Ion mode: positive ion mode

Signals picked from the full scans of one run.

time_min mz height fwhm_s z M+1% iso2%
15.78 461.372 9.8e1 33 - - -
15.78 662.651 7.7e1 4 - - -
15.78 638.644 6.6e1 9 - - -
15.79 551.519 1.2e2 15 - - -
15.79 620.592 1.2e2 3 - - -
15.79 644.600 9.5e1 18 - - -
15.79 513.400 7.7e1 5 - - -
15.79 607.578 7.4e1 3 - - -
15.79 460.370 6.0e1 11 - - -
15.79 619.593 5.3e1 4 - - -
15.79 660.475 5.1e1 4 - - -
15.79 339.267 4.2e1 6 - - -
15.80 401.286 1.3e2 4 - - -
15.80 410.344 1.2e2 27 - - -
15.80 492.438 1.1e2 16 - - -
15.80 556.448 1.1e2 6 - - -
15.80 610.609 1.1e2 20 - - -
15.80 579.549 9.6e1 6 - - -
15.80 648.635 9.3e1 11 - - -
15.80 488.393 7.2e1 6 - - -
15.80 284.910 6.9e1 20 - - -
15.80 633.591 6.8e1 8 - - -
15.80 456.435 6.4e1 13 - - -
15.80 349.279 5.0e1 4 - - -
15.80 714.569 4.5e1 6 - - -
15.80 395.337 3.9e1 6 - - -
15.80 704.702 3.8e1 5 - - -
15.80 651.528 3.6e1 4 - - -
15.80 480.430 1.3e2 4 - - -
15.80 453.398 1.0e2 4 - - -
15.80 513.411 9.9e1 6 - - -
15.80 439.377 9.5e1 6 - - -
15.80 605.566 9.5e1 4 - - -
15.80 425.369 9.0e1 4 - - -
15.80 443.329 8.8e1 28 - - -
15.80 357.257 8.4e1 11 - - -
15.80 554.440 6.9e1 4 - - -
15.80 514.422 6.4e1 5 - - -
15.80 460.361 6.2e1 8 - - -
15.81 523.494 1.1e2 5 - - -
15.81 424.361 1.1e2 4 - - -
15.81 609.607 7.1e1 4 - - -
15.81 674.647 6.5e1 11 - - -
15.81 541.541 6.2e1 3 - - -
15.81 621.441 6.0e1 6 - - -
15.81 523.390 4.1e1 5 - - -
15.82 489.401 1.3e2 6 - - -
15.82 582.578 1.2e2 22 - - -
15.82 397.211 1.0e2 9 - - -
15.82 585.487 8.5e1 10 - - -
15.82 470.456 7.4e1 6 - - -
15.82 626.534 7.0e1 5 - - -
15.82 539.417 6.5e1 6 - - -
15.82 511.382 6.3e1 4 - - -
15.82 688.508 4.4e1 5 - - -
15.82 651.657 4.2e1 5 - - -
15.82 417.311 3.7e1 7 - - -
15.83 560.508 1.4e2 9 - - -
15.83 506.458 1.4e2 15 - - -
15.83 451.386 1.1e2 22 - - -
15.83 424.357 1.1e2 17 - - -
15.83 507.452 1.0e2 7 - - -
15.83 450.384 7.3e1 16 - - -
15.83 524.397 6.2e1 6 - - -
15.83 462.386 6.2e1 4 - - -
15.83 658.612 5.7e1 2 - - -
15.83 434.349 4.9e1 5 - - -
15.83 217.107 4.0e1 7 - - -
15.83 195.121 3.2e1 13 - - -
15.84 574.522 1.4e2 30 - - -
15.84 505.436 1.2e2 37 - - -
15.84 558.489 1.2e2 9 - - -
15.84 525.504 1.1e2 22 - - -
15.84 636.631 1.1e2 23 - - -
15.84 519.452 9.9e1 14 - - -
15.84 511.485 9.2e1 5 - - -
15.84 664.658 7.1e1 9 - - -
15.84 273.165 6.7e1 19 - - -
15.84 647.617 6.1e1 5 - - -
15.84 669.561 5.8e1 9 - - -
15.84 690.674 5.6e1 5 - - -
15.84 429.307 5.5e1 4 - - -
15.84 375.266 5.1e1 12 - - -
15.84 499.501 3.9e1 5 - - -
15.84 686.184 3.4e1 4 - - -
15.85 577.523 1.3e2 6 - - -
15.85 549.498 1.3e2 9 - - -
15.85 532.474 1.2e2 44 - - -
15.85 517.438 9.5e1 9 - - -
15.85 243.882 9.3e1 5 - - -
15.85 502.409 9.1e1 7 - - -
15.85 471.369 7.6e1 6 - - -
15.85 597.482 7.2e1 5 - - -
15.85 419.330 6.5e1 5 - - -
15.85 431.329 6.3e1 10 - - -
15.85 569.570 5.4e1 4 - - -
15.85 528.539 5.0e1 4 - - -
15.85 354.186 4.3e1 4 - - -
15.85 542.550 4.2e1 3 - - -
15.85 565.528 1.3e2 5 - - -
15.85 459.347 1.2e2 34 - - -
15.85 513.414 1.1e2 7 - - -
15.85 476.401 9.7e1 14 - - -
15.85 650.648 9.3e1 6 - - -
15.85 746.565 8.6e1 6 - - -
15.85 670.582 8.6e1 8 - - -
15.85 471.354 7.9e1 6 - - -
15.85 396.219 5.3e1 8 - - -
15.85 389.280 4.2e1 5 - - -
15.86 487.379 1.4e2 9 - - -
15.86 485.376 1.3e2 19 - - -
15.86 526.527 1.2e2 22 - - -
15.86 481.432 1.2e2 16 - - -
15.86 603.523 1.2e2 6 - - -
15.86 464.397 1.0e2 7 - - -
15.86 443.334 9.3e1 6 - - -
15.86 541.438 7.6e1 4 - - -
15.86 568.463 6.7e1 4 - - -
15.86 514.415 6.5e1 7 - - -
15.86 291.248 5.1e1 10 - - -
15.86 678.678 5.0e1 4 - - -
15.87 496.474 1.3e2 7 - - -
15.87 512.406 1.3e2 28 - - -
15.87 532.474 1.2e2 10 - - -
15.87 509.467 1.1e2 8 - - -
15.87 567.556 8.0e1 7 - - -
15.87 609.595 6.9e1 4 - - -
15.87 353.278 6.6e1 7 - - -
15.87 653.550 6.2e1 4 - - -
15.87 623.625 5.5e1 6 - - -
15.87 726.637 5.4e1 6 - - -
15.87 621.428 4.8e1 3 - - -
15.87 395.330 4.8e1 7 - - -
15.87 102.089 4.5e1 9 - - -
15.87 661.636 4.4e1 5 - - -
15.88 467.413 1.2e2 18 - - -
15.88 642.544 1.1e2 2 - - -
15.88 544.468 9.4e1 17 - - -
15.88 569.473 8.9e1 6 - - -
15.88 411.352 8.7e1 17 - - -
15.88 559.480 7.5e1 3 - - -
15.88 429.315 7.3e1 8 - - -
15.88 627.521 7.2e1 10 - - -
15.88 700.538 7.0e1 4 - - -
15.88 671.571 6.0e1 7 - - -
15.88 611.491 5.9e1 3 - - -
15.88 651.649 5.7e1 6 - - -
15.88 313.233 5.6e1 8 - - -
15.88 625.631 4.6e1 5 - - -
15.88 249.187 3.9e1 6 - - -
15.89 622.613 1.4e2 41 - - -
15.89 494.455 1.3e2 14 - - -
15.89 702.532 1.2e2 60 - - -
15.89 406.925 1.2e2 8 - - -
15.89 527.424 1.1e2 9 - - -
15.89 504.433 1.1e2 10 - - -
15.89 515.419 1.0e2 16 - - -
15.89 421.340 9.2e1 3 - - -
15.89 422.356 9.2e1 8 - - -
15.89 410.922 7.7e1 9 - - -
15.89 540.434 7.7e1 20 - - -
15.89 658.620 7.1e1 6 - - -
15.89 663.641 5.4e1 4 - - -
15.89 456.443 4.4e1 8 - - -
15.89 327.251 4.3e1 6 - - -
15.89 444.341 3.9e1 3 - - -
15.89 788.591 3.8e1 4 - - -
15.89 686.194 3.7e1 10 - - -
15.89 680.707 3.7e1 5 - - -
15.90 588.536 1.4e2 58 - - -
15.90 591.548 1.2e2 20 - - -
15.90 587.480 1.2e2 5 - - -
15.90 466.416 1.1e2 17 - - -
15.90 433.342 1.1e2 66 - - -
15.90 498.495 1.1e2 28 - - -
15.90 495.454 1.0e2 10 - - -
15.90 598.500 1.0e2 5 - - -
15.90 646.606 9.9e1 10 - - -
15.90 553.534 9.7e1 2 - - -
15.90 335.277 8.7e1 4 - - -
15.90 391.285 8.3e1 25 - - -
15.90 497.471 8.0e1 10 - - -
15.90 380.321 7.2e1 12 - - -
15.90 408.350 7.0e1 5 - - -
15.90 434.356 6.6e1 15 - - -
15.90 607.591 6.2e1 6 - - -
15.90 790.589 5.6e1 15 - - -
15.90 217.101 5.4e1 9 - - -
15.90 341.277 4.9e1 7 - - -
15.90 103.958 4.5e1 11 - - -
15.90 494.805 4.4e1 4 - - -
15.90 322.291 3.7e1 7 - - -
15.91 461.375 1.1e2 5 - - -
15.91 596.598 1.1e2 22 - - -
15.91 547.477 9.7e1 3 - - -
15.91 676.658 7.9e1 14 - - -
15.91 616.457 7.6e1 22 - - -
15.91 619.572 7.4e1 4 - - -
15.91 641.538 7.4e1 11 - - -
15.91 617.467 6.2e1 4 - - -
